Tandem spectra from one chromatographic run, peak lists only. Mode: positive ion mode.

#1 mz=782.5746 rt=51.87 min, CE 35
(261.229) 31
(335.368) 23
(443.234) 15
(502.332) 66
(503.495) 39
(520.337) 100
(521.310) 23
(563.200) 19
(570.341) 22
(571.534) 73
(584.168) 12
(589.460) 87
(590.085) 25
(594.578) 13
(626.347) 17
(699.543) 16
(711.375) 17
(722.654) 28
(723.377) 47
(738.626) 39
(739.522) 13
(755.685) 15
(756.476) 26
(759.401) 15
(763.388) 24
(764.207) 13
(764.904) 19
(767.769) 13

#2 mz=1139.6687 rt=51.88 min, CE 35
(1010.517) 4
(1053.505) 3
(1081.532) 100
(1082.599) 9
(1111.538) 3
(1121.575) 42
(1122.625) 4

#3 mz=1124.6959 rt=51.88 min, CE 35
(994.566) 4
(995.657) 6
(1038.672) 4
(1065.622) 41
(1066.617) 100
(1067.646) 8
(1096.654) 4
(1105.755) 11
(1106.656) 24

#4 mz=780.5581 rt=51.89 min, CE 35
(253.057) 9
(279.039) 11
(281.063) 8
(283.003) 15
(447.181) 8
(485.256) 11
(500.345) 56
(501.161) 15
(502.320) 38
(506.013) 11
(506.946) 23
(518.350) 11
(520.326) 31
(569.565) 9
(572.297) 18
(584.880) 29
(597.169) 9
(600.555) 15
(654.135) 10
(671.521) 12
(687.737) 11
(717.365) 9
(720.068) 41
(720.784) 100
(721.679) 17
(744.559) 50
(751.487) 17
(762.681) 29

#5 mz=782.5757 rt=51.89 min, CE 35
(283.336) 15
(323.183) 14
(335.330) 88
(365.128) 10
(399.768) 15
(415.486) 28
(451.362) 10
(479.344) 18
(486.441) 13
(487.441) 12
(502.281) 100
(503.198) 20
(515.503) 36
(520.409) 42
(553.582) 12
(571.526) 56
(583.523) 48
(589.321) 61
(599.147) 17
(623.869) 14
(650.439) 11
(675.157) 10
(691.886) 28
(716.450) 9
(723.349) 8
(746.066) 13
(763.922) 27
(764.644) 9

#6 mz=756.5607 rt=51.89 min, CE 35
(291.330) 17
(389.342) 24
(397.388) 18
(436.289) 26
(478.273) 71
(495.901) 77
(496.732) 39
(500.433) 100
(501.374) 60
(502.338) 35
(519.501) 31
(528.110) 25
(531.901) 24
(574.587) 27
(589.523) 32
(628.357) 18
(631.533) 31
(634.762) 26
(655.285) 22
(667.949) 24
(703.196) 43
(712.594) 28
(724.752) 19
(727.067) 39
(729.303) 22
(737.281) 35
(738.501) 33
(740.542) 22

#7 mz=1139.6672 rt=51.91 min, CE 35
(1010.587) 4
(1081.602) 100
(1082.556) 7
(1111.693) 3
(1121.592) 40
(1122.634) 4

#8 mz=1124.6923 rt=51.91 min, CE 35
(994.552) 5
(995.559) 7
(1038.607) 4
(1065.644) 62
(1066.599) 100
(1067.645) 8
(1096.647) 4
(1105.663) 14
(1106.625) 25

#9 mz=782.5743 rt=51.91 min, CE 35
(253.285) 7
(267.996) 5
(309.208) 5
(311.291) 29
(333.105) 7
(335.387) 32
(348.147) 5
(385.420) 5
(468.547) 5
(476.388) 9
(502.257) 43
(503.365) 10
(508.092) 5
(520.477) 21
(529.531) 5
(531.547) 7
(536.486) 8
(559.340) 4
(564.584) 8
(571.350) 72
(589.584) 100
(599.335) 8
(615.162) 7
(666.516) 6
(714.994) 8
(723.375) 5
(725.165) 6
(736.159) 6

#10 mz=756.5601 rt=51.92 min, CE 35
(345.400) 16
(393.169) 13
(468.492) 17
(474.485) 36
(476.655) 14
(478.433) 100
(479.535) 33
(496.265) 99
(496.907) 17
(500.403) 92
(501.295) 44
(502.478) 14
(503.510) 26
(511.442) 15
(528.153) 14
(529.769) 47
(553.683) 22
(555.262) 21
(558.918) 40
(575.437) 16
(609.278) 15
(641.446) 14
(643.264) 21
(696.700) 13
(711.444) 27
(712.740) 24
(737.029) 32
(738.568) 65

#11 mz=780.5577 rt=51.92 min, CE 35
(266.168) 36
(341.763) 30
(342.994) 25
(405.712) 44
(425.455) 31
(426.520) 21
(432.995) 23
(493.179) 46
(500.518) 64
(501.412) 20
(502.418) 83
(504.768) 25
(518.120) 31
(520.499) 100
(547.979) 33
(552.527) 27
(553.273) 48
(559.351) 83
(572.337) 27
(597.643) 79
(670.843) 25
(717.562) 32
(720.716) 91
(743.999) 29
(744.611) 87
(753.629) 40
(763.163) 24
(772.150) 21

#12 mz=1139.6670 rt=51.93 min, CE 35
(1010.681) 5
(1053.595) 4
(1081.615) 100
(1082.672) 9
(1111.731) 4
(1121.590) 42

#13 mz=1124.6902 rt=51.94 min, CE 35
(994.578) 4
(995.577) 7
(1038.599) 4
(1065.618) 51
(1066.641) 100
(1067.724) 5
(1096.612) 3
(1105.805) 15
(1106.691) 21

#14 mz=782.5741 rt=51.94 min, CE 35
(243.149) 9
(259.309) 15
(269.148) 13
(335.206) 49
(364.009) 8
(395.364) 26
(411.049) 7
(431.059) 9
(435.122) 7
(442.967) 9
(477.222) 11
(487.059) 16
(502.580) 55
(503.456) 17
(520.380) 39
(534.233) 17
(544.285) 7
(559.093) 10
(571.424) 37
(589.414) 100
(651.437) 9
(671.362) 7
(708.403) 11
(723.406) 9
(726.216) 6
(756.075) 15
(761.272) 8
(764.115) 48

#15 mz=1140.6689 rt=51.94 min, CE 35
(1010.669) 4
(1011.732) 3
(1081.663) 100
(1082.645) 87
(1083.625) 3
(1111.676) 3
(1121.628) 37
(1122.631) 38

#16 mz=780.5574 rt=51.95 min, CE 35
(311.113) 12
(350.301) 10
(406.010) 14
(453.735) 17
(500.457) 100
(517.478) 28
(518.291) 39
(520.442) 51
(522.701) 13
(553.953) 43
(578.702) 15
(585.366) 16
(596.529) 19
(597.492) 19
(611.264) 12
(618.224) 11
(691.681) 27
(697.358) 19
(720.431) 51
(721.146) 18
(721.799) 18
(722.453) 45
(729.260) 11
(735.924) 24
(744.301) 11
(744.901) 14
(753.379) 24
(762.757) 34

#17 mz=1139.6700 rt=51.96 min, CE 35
(1010.456) 4
(1053.541) 3
(1081.595) 100
(1082.588) 8
(1121.572) 36
(1122.662) 3

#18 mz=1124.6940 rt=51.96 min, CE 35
(994.642) 6
(995.660) 7
(1038.670) 4
(1065.734) 70
(1066.646) 100
(1067.616) 5
(1096.744) 4
(1105.667) 15
(1106.698) 25

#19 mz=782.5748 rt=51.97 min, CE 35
(284.868) 12
(311.183) 50
(335.279) 19
(337.740) 18
(352.091) 18
(441.508) 12
(464.315) 15
(493.965) 32
(502.438) 63
(515.545) 32
(518.602) 15
(520.468) 40
(525.176) 21
(553.649) 23
(570.824) 16
(571.595) 55
(573.368) 19
(589.566) 100
(599.615) 13
(621.478) 14
(653.689) 13
(686.913) 32
(708.342) 19
(723.203) 24
(746.462) 23
(759.452) 13
(762.164) 17
(764.217) 31

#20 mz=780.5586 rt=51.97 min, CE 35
(281.244) 16
(358.664) 20
(374.896) 16
(420.407) 18
(423.189) 29
(449.481) 17
(500.395) 76
(502.442) 41
(506.229) 18
(518.520) 33
(520.372) 53
(574.541) 16
(585.792) 20
(598.108) 30
(618.477) 15
(671.420) 20
(678.337) 17
(691.719) 20
(697.330) 26
(698.636) 19
(720.422) 42
(721.594) 39
(725.212) 21
(744.482) 43
(749.197) 25
(759.249) 84
(762.898) 100
(764.012) 21

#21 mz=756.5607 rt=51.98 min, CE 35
(270.865) 13
(371.813) 36
(479.465) 9
(488.677) 39
(495.705) 14
(496.495) 59
(499.680) 26
(500.398) 100
(501.119) 23
(502.690) 14
(511.583) 11
(517.103) 9
(518.027) 10
(519.268) 13
(534.271) 14
(575.453) 15
(593.417) 22
(595.865) 22
(669.776) 10
(697.761) 10
(703.276) 17
(724.316) 19
(728.664) 15
(736.576) 15
(737.525) 30
(738.475) 22
(739.473) 44
(741.374) 9

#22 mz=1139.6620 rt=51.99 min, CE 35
(1010.402) 4
(1053.596) 3
(1081.569) 100
(1082.630) 11
(1121.639) 38
(1122.701) 4

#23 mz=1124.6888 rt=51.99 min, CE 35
(994.506) 4
(995.588) 8
(1038.657) 5
(1065.792) 60
(1066.686) 100
(1067.734) 5
(1096.701) 3
(1105.636) 10
(1106.689) 27

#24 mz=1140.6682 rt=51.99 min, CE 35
(1010.555) 4
(1081.633) 100
(1082.644) 75
(1083.675) 4
(1121.591) 35
(1122.623) 29

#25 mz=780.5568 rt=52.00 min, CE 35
(319.373) 9
(403.666) 20
(432.763) 8
(459.891) 10
(478.331) 8
(500.376) 85
(502.376) 41
(520.413) 56
(528.145) 21
(541.261) 20
(544.341) 8
(548.096) 35
(559.466) 9
(597.079) 15
(613.328) 8
(625.467) 8
(697.455) 8
(699.297) 8
(716.321) 9
(720.311) 100
(721.384) 43
(735.695) 16
(737.654) 16
(744.310) 23
(744.932) 19
(752.517) 8
(762.614) 41
(764.148) 18

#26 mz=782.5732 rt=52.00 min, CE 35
(261.303) 10
(270.871) 10
(311.306) 28
(312.042) 11
(335.178) 37
(337.303) 23
(369.927) 10
(410.339) 8
(502.523) 34
(503.514) 10
(520.462) 23
(544.305) 15
(552.948) 11
(559.312) 11
(560.428) 11
(571.445) 35
(589.465) 100
(593.356) 12
(641.667) 13
(642.801) 16
(651.503) 14
(681.566) 13
(689.019) 8
(730.486) 8
(736.656) 23
(739.591) 8
(763.502) 14
(764.806) 19

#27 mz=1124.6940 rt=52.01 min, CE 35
(994.495) 4
(995.581) 8
(1038.631) 4
(1065.626) 52
(1066.650) 100
(1067.717) 6
(1096.762) 4
(1105.606) 12
(1106.648) 24

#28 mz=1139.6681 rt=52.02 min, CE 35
(1010.490) 5
(1081.566) 100
(1082.635) 9
(1121.600) 42
(1122.658) 4

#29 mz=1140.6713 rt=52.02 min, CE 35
(1010.533) 4
(1081.621) 100
(1082.613) 75
(1083.737) 4
(1121.618) 37
(1122.649) 29

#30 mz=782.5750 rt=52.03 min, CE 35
(261.262) 8
(282.159) 8
(311.351) 26
(321.232) 7
(327.020) 11
(335.406) 69
(405.146) 10
(429.506) 20
(432.155) 9
(446.982) 8
(486.557) 7
(497.514) 12
(500.530) 7
(502.375) 53
(512.013) 19
(520.377) 13
(521.381) 15
(530.954) 9
(553.773) 35
(571.588) 50
(589.487) 100
(610.280) 8
(633.354) 10
(699.513) 15
(722.458) 30
(739.725) 9
(759.535) 21
(764.426) 11

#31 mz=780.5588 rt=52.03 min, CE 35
(253.104) 27
(297.846) 19
(354.370) 38
(412.273) 48
(469.951) 31
(500.387) 100
(502.406) 67
(511.474) 21
(520.385) 58
(554.044) 60
(582.440) 72
(596.256) 26
(639.869) 29
(652.391) 32
(697.484) 31
(715.343) 38
(720.493) 28
(721.466) 77
(722.577) 73
(735.543) 19
(736.545) 60
(744.490) 21
(749.738) 30
(752.263) 19
(756.629) 19
(761.671) 19
(763.215) 27
(771.324) 19

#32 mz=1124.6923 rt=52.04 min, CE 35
(994.614) 5
(995.578) 7
(1038.664) 4
(1065.604) 59
(1066.619) 100
(1067.636) 7
(1096.585) 4
(1105.652) 13
(1106.629) 24

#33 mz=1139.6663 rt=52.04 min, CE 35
(1010.552) 4
(1081.602) 100
(1082.612) 9
(1111.613) 3
(1121.629) 38
(1122.638) 4

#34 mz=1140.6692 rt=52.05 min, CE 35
(1010.571) 4
(1011.688) 4
(1081.646) 100
(1082.614) 89
(1083.577) 4
(1121.598) 38
(1122.621) 37

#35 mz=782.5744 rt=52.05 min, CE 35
(261.228) 20
(282.141) 12
(286.912) 12
(311.300) 49
(317.275) 20
(335.250) 36
(344.086) 15
(351.160) 12
(425.209) 11
(461.356) 12
(501.417) 11
(502.403) 45
(503.205) 34
(505.513) 12
(520.437) 59
(521.453) 14
(523.474) 11
(570.333) 11
(571.581) 97
(589.351) 100
(599.593) 16
(614.467) 17
(653.735) 16
(722.032) 12
(726.557) 15
(749.520) 12
(763.779) 20
(764.942) 21

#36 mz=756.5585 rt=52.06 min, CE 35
(401.431) 12
(406.384) 14
(429.486) 14
(452.422) 19
(473.517) 15
(478.310) 36
(489.098) 13
(496.221) 34
(500.308) 100
(501.322) 34
(502.562) 30
(519.444) 16
(527.528) 13
(559.918) 12
(575.446) 18
(576.689) 10
(612.792) 13
(618.411) 13
(629.400) 33
(697.552) 10
(698.472) 23
(710.309) 30
(721.810) 11
(724.266) 14
(736.653) 17
(738.097) 96
(738.711) 23
(739.455) 15

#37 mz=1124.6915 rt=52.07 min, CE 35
(994.626) 6
(995.564) 7
(1038.661) 4
(1065.604) 74
(1066.640) 100
(1067.683) 6
(1096.670) 4
(1105.611) 15
(1106.659) 27

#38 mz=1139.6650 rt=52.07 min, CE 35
(1010.584) 4
(1053.666) 3
(1081.590) 100
(1082.637) 8
(1121.583) 38
(1122.749) 3

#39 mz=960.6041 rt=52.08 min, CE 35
(288.287) 9
(435.535) 12
(490.359) 7
(502.158) 7
(511.149) 11
(561.313) 10
(570.848) 33
(571.515) 15
(589.600) 10
(624.114) 8
(649.503) 10
(650.391) 9
(676.606) 8
(681.325) 100
(682.188) 40
(689.053) 12
(703.357) 11
(722.043) 8
(728.665) 8
(780.372) 20
(798.257) 29
(813.303) 16
(820.794) 12
(897.376) 16
(900.737) 9
(941.509) 9
(942.457) 21
(945.221) 8

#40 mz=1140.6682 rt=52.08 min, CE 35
(1010.593) 4
(1081.614) 100
(1082.592) 71
(1083.596) 3
(1121.654) 39
(1122.636) 28

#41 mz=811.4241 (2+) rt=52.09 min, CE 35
(308.191) 4
(439.364) 3
(456.088) 3
(666.075) 15
(666.963) 6
(680.076) 76
(680.984) 14
(722.647) 17
(723.558) 5
(727.655) 4
(728.453) 4
(736.352) 100
(737.174) 87
(788.140) 28
(788.986) 7
(793.008) 6
(793.679) 10
(794.389) 4
(801.672) 10
(994.471) 6
(995.591) 4
(1065.513) 11
(1066.531) 8
(1164.479) 25
(1165.532) 18
(1166.624) 6
(1221.616) 12
(1222.607) 7

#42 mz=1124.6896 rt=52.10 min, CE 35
(994.611) 6
(995.599) 7
(1038.627) 4
(1065.613) 76
(1066.622) 100
(1067.589) 6
(1096.745) 4
(1105.687) 19
(1106.667) 26

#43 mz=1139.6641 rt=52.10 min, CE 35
(1010.513) 4
(1053.644) 3
(1081.577) 100
(1082.623) 9
(1111.605) 3
(1121.587) 36
(1122.660) 4

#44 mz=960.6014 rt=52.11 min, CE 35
(396.389) 19
(404.027) 11
(520.245) 11
(531.205) 9
(548.475) 8
(559.379) 17
(570.717) 48
(611.148) 8
(615.429) 11
(681.438) 100
(682.354) 87
(689.619) 8
(723.018) 31
(749.462) 14
(780.372) 71
(781.423) 10
(782.499) 11
(812.045) 10
(843.809) 8
(888.181) 12
(897.300) 22
(898.272) 9
(899.661) 8
(928.384) 10
(931.637) 10
(942.791) 26
(943.479) 19
(945.228) 18

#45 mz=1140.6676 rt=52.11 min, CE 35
(1010.516) 5
(1011.645) 3
(1081.594) 100
(1082.609) 72
(1083.618) 4
(1111.640) 3
(1121.579) 35
(1122.651) 31

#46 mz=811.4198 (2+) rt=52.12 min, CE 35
(666.027) 13
(680.089) 50
(680.998) 9
(722.579) 13
(723.617) 5
(736.603) 100
(737.589) 18
(788.064) 17
(788.997) 4
(793.136) 6
(794.052) 6
(801.757) 5
(994.443) 4
(1065.493) 6
(1066.483) 4
(1164.514) 15
(1165.547) 10
(1166.487) 4
(1221.586) 7
(1222.584) 5

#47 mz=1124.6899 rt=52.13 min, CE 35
(994.588) 5
(995.585) 7
(1038.705) 4
(1065.639) 58
(1066.630) 100
(1067.716) 7
(1096.630) 5
(1105.649) 13
(1106.615) 24

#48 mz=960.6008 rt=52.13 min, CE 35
(366.950) 15
(395.348) 34
(409.035) 15
(497.243) 26
(502.504) 13
(517.201) 22
(554.622) 14
(570.475) 42
(576.371) 17
(623.652) 15
(661.605) 13
(681.570) 100
(682.342) 62
(699.363) 20
(703.959) 16
(722.022) 14
(761.087) 15
(778.439) 14
(780.286) 44
(780.929) 15
(797.172) 23
(831.275) 16
(844.410) 13
(892.224) 16
(898.348) 14
(914.056) 25
(924.991) 16
(941.979) 26

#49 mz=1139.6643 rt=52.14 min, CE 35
(1010.729) 4
(1081.615) 100
(1082.607) 9
(1121.646) 36
(1122.730) 4

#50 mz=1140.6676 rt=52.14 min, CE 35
(1010.489) 4
(1011.625) 4
(1053.646) 3
(1081.565) 100
(1082.604) 85
(1083.609) 4
(1121.627) 35
(1122.657) 32

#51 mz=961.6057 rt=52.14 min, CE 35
(293.155) 29
(519.371) 20
(521.414) 57
(532.745) 21
(541.795) 43
(559.069) 99
(561.610) 36
(570.463) 23
(571.300) 48
(671.893) 38
(679.419) 32
(682.533) 34
(683.473) 91
(726.978) 30
(737.648) 56
(750.794) 30
(780.265) 23
(781.101) 36
(782.305) 100
(812.926) 30
(815.442) 32
(897.258) 60
(898.442) 47
(903.682) 30
(917.311) 34
(925.557) 21
(933.165) 27
(943.218) 36

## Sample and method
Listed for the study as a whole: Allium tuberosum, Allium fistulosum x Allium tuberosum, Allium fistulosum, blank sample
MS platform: LTQ-FT (Thermo Fisher Scientific)
Run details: cultivar: Nakamidori; organism: Allium fistulosum x Allium tuberosum; tissue: leaf
Title: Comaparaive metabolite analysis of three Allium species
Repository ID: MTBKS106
